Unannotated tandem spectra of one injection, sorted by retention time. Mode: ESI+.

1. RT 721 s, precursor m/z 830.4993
156.9863: 6
218.9140: 5
226.9531: 8
239.0871: 8
270.9792: 9
285.0035: 5
355.0667: 11
373.0916: 6
488.8692: 5
526.0966: 7
526.2573: 100
527.1929: 9
527.2605: 64
528.2008: 9
528.2432: 9
689.6558: 6
690.6375: 12
691.6442: 8
693.6379: 7
830.4954: 76

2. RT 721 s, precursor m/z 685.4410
144.9243: 70
158.9702: 100
184.9807: 58
279.0261: 64

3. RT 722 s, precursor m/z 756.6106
688.6213: 100
689.6198: 56
690.6268: 29
691.6448: 7

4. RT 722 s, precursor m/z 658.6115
162.0527: 5
264.2636: 6
656.5735: 7
658.6077: 100

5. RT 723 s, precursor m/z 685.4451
108.9669: 100
158.9614: 94
441.2224: 99
503.2266: 100

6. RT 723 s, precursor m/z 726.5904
158.9700: 6
219.9384: 6
658.4352: 6
658.4780: 8
658.6086: 100
659.6237: 46
660.6154: 17
685.3591: 5
685.4078: 12
685.4536: 10
686.3907: 9
686.4457: 6
687.4504: 7

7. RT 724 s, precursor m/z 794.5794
162.0557: 5
226.9497: 10
250.1754: 4
658.4910: 8
658.6077: 100
659.5449: 21
659.6062: 42
660.6046: 8
661.6133: 4

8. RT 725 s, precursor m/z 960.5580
158.9692: 28
226.9528: 100
294.9384: 14
299.1162: 4
526.2524: 8
688.4746: 5
688.5882: 8
688.6223: 9
689.6204: 10
830.4879: 8

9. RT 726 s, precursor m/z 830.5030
355.0716: 4
526.1129: 4
526.2573: 88
527.2010: 7
527.2630: 28
528.2640: 9
691.6525: 4
830.5039: 100

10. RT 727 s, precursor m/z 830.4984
226.9539: 5
526.2552: 96
527.2613: 25
528.2641: 8
830.4946: 100

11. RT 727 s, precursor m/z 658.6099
158.9469: 3
160.9771: 3
216.9225: 3
294.9212: 3
371.1598: 3
387.1768: 5
558.4591: 3
658.6052: 100

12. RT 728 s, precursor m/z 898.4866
526.2547: 37
527.2681: 10
830.5021: 100
831.5029: 44
832.5011: 17
833.4890: 4

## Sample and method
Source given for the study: animalia
MS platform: maXis
Preparation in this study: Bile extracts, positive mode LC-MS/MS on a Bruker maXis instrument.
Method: positive mode LC-MS/MS, maXis
Material: bile
Project: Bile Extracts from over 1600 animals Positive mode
